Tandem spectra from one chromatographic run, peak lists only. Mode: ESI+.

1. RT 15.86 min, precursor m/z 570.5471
MZ           abundance
121.0256     6
123.0518     5
125.1201     2
134.9610     10
137.0051     6
149.0103     5
151.1449     4
153.0183     5
158.1640     3
163.0201     3
164.1730     2
172.1834     3
177.1231     2
207.1185     4
209.0495     2
225.1259     51
226.1073     2
254.2204     23
271.2324     8
272.2357     100
283.2924     3
327.3802     1
328.2587     15
371.1522     2
496.5318     13
514.4933     2
553.4331     2
570.5554     48

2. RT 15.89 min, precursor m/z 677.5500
MZ           abundance
124.9995     1
184.0736     100
185.0772     29
186.0779     13

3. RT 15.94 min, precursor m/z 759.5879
MZ           abundance
104.1067     5
119.9544     3
163.0176     3
172.1931     3
184.0737     100
185.0768     9
223.8908     3
264.2673     3
369.1519     3
400.9722     4
416.1811     6
423.9731     4
444.2224     5
474.4676     13
475.4713     4
477.1153     4
492.4818     7
502.3286     15
507.9243     3
524.3143     21
525.3192     4
550.0883     3
576.4964     12
624.4061     4
636.6811     4
640.4377     7
654.4169     15
700.4675     5

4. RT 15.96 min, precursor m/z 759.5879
MZ           abundance
184.0890     35
280.9510     17
448.7408     9
449.4263     8
489.2866     8
492.5240     8
493.5293     9
502.2192     32
503.2988     16
504.1888     10
513.4025     16
524.3135     38
574.6658     16
607.7393     21
608.6599     17
618.9705     100
619.8863     20
621.5281     18
683.4307     9
697.4328     17
699.5290     17
700.4207     87
701.4235     39
727.5839     10
729.9963     35
741.5179     41
742.4441     28
750.0444     7

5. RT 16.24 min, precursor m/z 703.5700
MZ           abundance
184.0037     100
184.9876     26
186.0210     9
684.5966     8
685.4925     11

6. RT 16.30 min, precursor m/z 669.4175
MZ           abundance
282.2135     5
297.2726     5
311.2250     6
327.1421     4
367.3892     5
369.3608     5
396.0854     4
421.1109     5
447.2309     6
501.6557     4
504.0298     4
507.4668     5
517.4747     5
523.4084     5
539.2606     4
544.5077     19
545.4079     4
591.3707     5
608.6793     4
610.4357     5
611.3746     100
613.3511     12
623.5510     4
650.2740     4
651.5321     29
652.5983     10
660.2502     9
669.4221     61

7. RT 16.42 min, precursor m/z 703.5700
MZ           abundance
183.9559     100
184.9613     29
185.9765     10
684.4492     6
685.4766     11

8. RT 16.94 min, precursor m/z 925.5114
MZ           abundance
280.9085     4
298.9830     9
341.2225     25
343.1053     100
344.0358     2
361.1970     2
399.1340     22
459.1482     12
479.1283     49
533.2437     8
547.1441     11
561.2166     2
565.1696     3
567.1119     38
581.1222     2
585.1326     42
603.2164     7
621.1967     29
627.5472     4
639.1916     9
641.1572     23
659.2864     12
665.4047     15
683.4083     28
701.4247     3
763.3665     8
781.3722     23
907.4069     19

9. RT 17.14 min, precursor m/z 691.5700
MZ           abundance
125.0000     3
184.0735     100
185.0771     29
186.0779     13

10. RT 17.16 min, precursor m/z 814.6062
MZ           abundance
91.0531      1
93.0696      2
104.1068     2
105.0695     1
109.1008     2
125.0001     3
146.9819     40
184.0735     100
185.0777     3
186.0777     1
211.9770     1
269.3267     1
427.2241     2
478.3273     2
502.3282     2
503.3319     2
504.2407     4
504.7399     1
513.2364     3
524.3156     2
525.3036     1
561.6753     1
609.4881     18
619.4603     1
631.4695     97
755.4619     10
762.4767     1
776.1078     1

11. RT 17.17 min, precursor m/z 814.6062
MZ           abundance
183.9826     4
504.2842     3
603.4435     2
627.5015     1
628.5922     2
629.4977     8
631.3826     15
632.3790     2
661.5580     1
662.4547     1
673.4816     4
685.3630     2
711.4672     1
755.3275     100
756.4322     81
782.4792     1
796.5458     3
797.5137     2
802.4241     2

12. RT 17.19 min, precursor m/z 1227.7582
MZ           abundance
526.3032     25
603.6517     49
623.6702     36
711.6415     27
778.6095     33
781.1327     41
791.8711     39
812.8721     35
819.4578     41
825.6983     32
849.4611     29
887.6891     40
890.5311     46
893.6472     27
901.4415     100
932.9497     45
943.2304     61
1006.7174    43
1017.6282    26
1082.6477    32
1085.8489    29
1087.2006    57
1144.7615    35
1168.1614    30
1168.7871    27
1178.7162    38
1182.8062    51
1195.9525    57

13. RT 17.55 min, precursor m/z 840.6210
MZ           abundance
146.9825     11
158.9966     6
184.0736     100
323.9833     6
337.1447     5
477.3087     7
502.3305     10
520.3524     6
550.0457     6
563.5291     7
613.6448     7
630.6000     6
657.4805     33
681.7968     6
714.8874     6
794.4580     7

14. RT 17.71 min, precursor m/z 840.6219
MZ           abundance
184.0251     22
227.1673     4
500.2924     6
502.3346     9
560.2794     4
629.7043     3
655.5901     21
657.4966     18
699.5385     4
720.4994     4
732.1283     7
737.5820     4
747.5142     4
777.4554     10
778.5877     3
780.3311     11
781.4695     100
782.5526     61
790.2984     4
794.0877     4
804.5273     14
805.5522     5
808.6428     7
820.5853     5
822.0300     5
822.8560     14
823.7297     4
832.2163     5

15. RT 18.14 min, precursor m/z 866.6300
MZ           abundance
184.1038     2
522.5215     1
723.8798     1
806.4331     4
807.4347     13
808.5577     100
824.3522     1
828.4498     69
829.4525     22
837.1749     5
837.9177     1
846.5936     2
848.0672     1
848.6682     7

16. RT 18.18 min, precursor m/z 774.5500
MZ           abundance
433.3569     1
462.8856     16
463.7894     2
478.2862     41
479.2728     10
502.5323     2
514.3911     3
520.4703     7
521.4743     2
550.2676     27
551.2870     7
552.2614     1
554.5068     1
580.6636     1
610.0982     25
610.8953     4
616.5778     4
623.4769     24
624.4641     9
625.5454     2
646.1181     100
646.9243     15
682.4688     1
744.6740     36
745.4587     9

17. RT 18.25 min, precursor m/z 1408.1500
MZ           abundance
367.1243     2
685.5652     3
686.6619     4
703.6541     100
704.5690     98
705.5292     22
717.5958     3
718.5875     4
807.6385     1
886.6448     55
887.6085     79
888.5881     20

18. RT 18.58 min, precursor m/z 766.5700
MZ           abundance
183.9973     100
184.9259     1
482.2581     1
623.4691     9
624.4740     40
625.4193     72

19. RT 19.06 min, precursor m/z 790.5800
MZ           abundance
184.0135     100
184.9003     2
478.3005     14
479.3204     2
480.3652     3
490.3973     2
502.2961     19
503.3372     5
504.3789     9
505.3888     1
550.2787     14
575.5754     2
601.6091     2
605.5367     4
649.5192     32
650.5237     9
662.2244     22
662.8939     6
760.8376     1

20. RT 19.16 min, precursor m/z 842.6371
MZ           abundance
113.1461     4
146.9820     22
174.8542     4
184.0734     100
232.8658     4
252.1134     3
347.1975     4
347.9390     4
350.8624     4
575.3754     3
637.5231     6
659.5018     55
747.4747     4
760.1163     4
783.5104     5

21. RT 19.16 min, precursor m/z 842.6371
MZ           abundance
184.0302     5
502.3806     1
659.4560     10
781.8149     1
783.3639     75
784.4966     100
822.2634     1

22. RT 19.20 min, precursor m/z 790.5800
MZ           abundance
183.9625     100
184.8371     1
478.2186     8
479.2901     1
480.3296     2
490.3729     1
502.2397     12
503.2881     4
504.2610     8
505.3224     1
550.2147     13
575.3844     2
601.4616     2
605.4553     11
648.4091     2
649.4932     24
650.5817     7
662.4526     18
731.4879     2
746.4101     2

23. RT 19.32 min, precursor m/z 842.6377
MZ           abundance
91.9272      4
96.9635      5
114.9607     5
121.8666     5
146.9820     32
184.0734     96
253.8228     6
263.9315     4
295.3271     5
385.2751     11
408.4942     5
491.4007     5
631.4149     5
637.5153     13
659.5013     100
707.4617     5
735.1384     6
752.8749     5
758.0173     6
783.4915     9
792.2828     6

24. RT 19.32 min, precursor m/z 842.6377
MZ           abundance
184.1050     3
341.2570     1
385.2547     5
386.2133     1
387.2117     1
502.3423     1
503.3229     1
526.1655     6
527.2715     3
528.3101     3
610.5434     1
659.4219     14
701.3451     4
775.5987     4
776.7136     2
781.5774     1
782.3843     4
783.3879     100
784.4731     59
806.4786     1
807.7787     1
809.8298     6
810.5369     20
830.5756     2
831.5219     2

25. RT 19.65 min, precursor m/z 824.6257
MZ           abundance
184.0016     22
184.9950     3
186.2075     1
198.0472     2
478.3386     2
502.3149     2
505.7676     1
526.2742     2
528.4089     3
544.2294     14
553.2807     1
570.3002     3
641.5173     6
671.0377     3
683.4236     7
696.7513     2
763.7623     2
764.5039     8
765.4077     100
766.4836     30
768.4895     1
788.8129     2
792.4805     8
795.0236     5
802.8283     3
804.4955     1
806.7554     2
807.6411     2

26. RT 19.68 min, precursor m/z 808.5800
MZ           abundance
184.0064     100
504.3293     1
520.3136     2
524.3430     2
528.2876     1
623.4634     2
624.4465     14
625.4360     3
666.6242     3
667.4929     1
679.7317     1
747.5955     9
748.4380     66
749.4267     21
750.2993     2
776.5462     1

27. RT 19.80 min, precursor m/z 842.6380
MZ           abundance
184.0239     13
385.3357     3
387.2617     5
458.3182     21
462.3010     5
464.3985     5
528.3904     7
529.4504     3
550.2625     3
553.3217     3
659.6258     4
678.9814     3
701.5074     6
772.2229     4
775.6222     5
782.5571     13
783.5803     78
784.6124     100
788.5096     3
790.5095     5
794.1702     3
799.5284     5
810.4403     17
813.0577     5
814.6568     4
815.7966     3
824.6398     5
832.7239     4

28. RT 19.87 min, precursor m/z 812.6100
MZ           abundance
183.9939     100
184.9879     19
185.9778     3
367.1570     5
502.2207     1
523.3546     1
529.3232     1
546.1638     1
671.4001     1
752.4292     5
753.4048     2
769.3819     11

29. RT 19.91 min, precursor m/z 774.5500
MZ           abundance
184.0083     100
185.0251     21
186.0358     4
292.3330     2
385.2300     24
390.2227     66
462.2733     2
464.3828     2
633.5753     1
649.5221     1
650.5288     1
715.5390     1
730.5117     2
731.4124     1
745.1576     6
756.4609     10

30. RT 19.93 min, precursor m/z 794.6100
MZ           abundance
184.0208     100
184.9557     5
508.4208     1
526.3220     1
527.3304     2
611.5210     16
735.4312     79
736.4813     1

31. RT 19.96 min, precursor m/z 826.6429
MZ           abundance
184.0776     18
185.9413     4
462.3240     14
463.3378     6
464.3729     8
479.4561     8
492.5256     4
520.3774     6
544.3219     7
552.2853     5
603.7164     7
643.5620     4
685.7505     4
726.6365     4
747.3793     4
764.5409     6
766.6579     11
767.4444     100
768.5173     71
778.0433     6
781.0583     4
783.5122     4
794.5704     11
795.8049     5
796.7109     21
806.7639     9
808.5994     19
826.6544     36

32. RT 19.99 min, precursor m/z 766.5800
MZ           abundance
183.9736     83
337.2777     1
341.1776     1
478.2740     2
480.2514     2
526.3081     9
582.3832     2
624.4167     2
625.4372     100
705.4082     6
706.4074     73
707.3918     27
734.2906     4
744.6751     1
749.4194     2

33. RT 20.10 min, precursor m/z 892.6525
MZ           abundance
464.4197     5
490.3061     42
491.3612     5
554.3044     1
611.4729     19
612.5014     3
773.3458     1
818.5340     2
832.7193     8
833.4517     67
834.5004     100
874.3985     3
875.5588     1

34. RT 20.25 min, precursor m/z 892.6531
MZ           abundance
91.0962      6
102.0977     6
159.1219     6
181.0620     6
184.0735     100
185.0773     9
186.0111     6
204.7614     7
268.1529     6
326.2981     6
423.0428     7
428.4063     6
490.3665     14
833.4893     7

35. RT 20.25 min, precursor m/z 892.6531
MZ           abundance
490.4108     5
491.3918     1
611.5306     3
760.5445     7
761.5359     43
833.4030     14
834.5255     100
892.6627     5

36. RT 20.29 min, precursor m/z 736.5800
MZ           abundance
183.9585     100
184.9715     30
186.0721     10
479.1752     1
497.2404     1

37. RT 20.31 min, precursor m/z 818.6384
MZ           abundance
183.9501     27
359.2449     3
394.2935     2
478.2965     1
479.3366     5
480.3706     2
500.1667     11
501.3926     2
502.2232     4
504.3065     3
506.2510     3
529.9785     2
550.2555     1
551.2886     2
552.2571     2
578.3530     1
579.4711     1
635.6034     1
652.1789     1
676.9944     3
677.6160     4
690.0496     10
759.2897     20
760.4761     100
768.3810     1
775.4917     3
786.4479     13
800.5933     1

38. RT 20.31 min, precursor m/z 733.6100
MZ           abundance
124.9999     2
184.0734     100
185.0768     24
186.0777     10

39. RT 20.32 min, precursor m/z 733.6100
MZ           abundance
184.0210     100
185.0279     40
186.0345     13
713.7079     1
715.5627     24

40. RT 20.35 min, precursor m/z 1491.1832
MZ           abundance
713.7339     3
714.6557     2
731.6267     61
732.6161     49
745.5619     3
746.6841     3
760.6094     86
761.5820     77
774.5789     9
775.5903     7
863.6660     2
864.6642     1
884.5673     2
885.6736     1
914.5879     2
915.6923     2
943.6217     91
944.6239     100
1433.0400    2

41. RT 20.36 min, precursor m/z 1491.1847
MZ           abundance
713.4747     2
731.4673     61
745.4617     3
760.4422     93
774.4654     10
863.5314     2
884.4723     2
914.5645     2
942.9210     8
943.5319     100
944.3021     2
1432.0277    2

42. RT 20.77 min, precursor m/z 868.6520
MZ           abundance
464.3799     8
502.3525     13
504.3429     2
505.7305     1
506.3625     5
530.3072     2
584.2577     3
587.5134     1
588.3738     2
603.6058     3
808.4882     19
809.5063     14
810.5204     100
849.7872     1
850.6309     1

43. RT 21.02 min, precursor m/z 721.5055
MZ           abundance
184.1360     33
238.2506     12
255.2104     12
280.3293     100
283.3231     18
345.2283     6
375.2551     11
437.8650     8
443.7981     10
457.4645     9
467.5207     9
476.1971     7
482.4733     13
563.5576     6
577.5184     10
580.5159     54
584.8585     11
596.5927     13
597.4914     52
606.4587     7
660.6541     6
661.4548     23
663.5547     23
670.3815     12
674.4484     7
702.6364     14
703.6268     53
704.7103     13

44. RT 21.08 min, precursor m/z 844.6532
MZ           abundance
183.9603     11
385.1885     6
386.2193     1
502.2862     2
526.1567     10
527.1162     2
528.2972     2
550.2485     2
702.5355     1
703.5148     5
752.4934     1
785.3915     10
786.5073     100
811.4083     2
812.4175     25
826.6569     2
835.6969     1

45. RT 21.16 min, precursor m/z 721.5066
MZ           abundance
106.8756     1
125.0003     2
175.8002     1
184.0735     100
185.0771     26
186.0779     13
221.1920     1
269.2038     1
280.3017     2
286.8600     1
292.7003     1
331.7473     1
345.4035     1
387.6988     1
592.7391     1

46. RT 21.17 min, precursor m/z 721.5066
MZ           abundance
184.0121     100
185.0256     24
186.0164     18
186.9383     3
239.0891     1
283.2296     3
293.2022     2
415.0358     1
441.2767     2
479.4050     3
480.4084     6
481.4422     4
502.5629     1
506.3813     5
535.3154     2
575.6220     2
580.5052     2
596.6660     3
597.5393     11
643.6116     1
655.4014     2
661.7018     3
663.2947     4
664.1705     1
685.5486     2
702.7259     5
703.8048     7
704.6525     5

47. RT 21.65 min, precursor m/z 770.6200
MZ           abundance
183.9683     30
364.1432     8
407.2255     6
502.2521     2
629.4648     100
710.4565     12
711.4363     4
752.5432     1

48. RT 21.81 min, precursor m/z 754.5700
MZ           abundance
203.1183     1
269.2409     1
294.3121     2
295.2271     2
361.2012     16
362.2262     28
363.2188     16
392.2433     69
393.2451     100
394.2301     52
613.5917     3
695.5170     2
735.5130     7
736.4982     30

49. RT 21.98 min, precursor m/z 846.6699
MZ           abundance
184.0056     24
506.5200     1
507.3284     1
524.3647     3
704.1268     4
705.3433     2
762.5159     1
786.5612     3
787.5196     13
788.5683     100
789.5450     1
807.5337     2
814.5413     4
816.0052     4
816.8301     3
828.5438     4
829.5121     1

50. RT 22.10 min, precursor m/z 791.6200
MZ           abundance
125.0000     4
184.0736     100
185.0772     29
186.0779     17
187.0813     2

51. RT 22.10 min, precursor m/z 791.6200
MZ           abundance
184.0205     100
185.0100     29
186.0200     14
186.9796     2
525.3580     2
761.9438     4
762.6953     1

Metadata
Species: Homo sapiens
Instrument: LTQ Velos ETD
Material: blood plasma
Method: LC-MS/MS lipidomics positive mode
Clinical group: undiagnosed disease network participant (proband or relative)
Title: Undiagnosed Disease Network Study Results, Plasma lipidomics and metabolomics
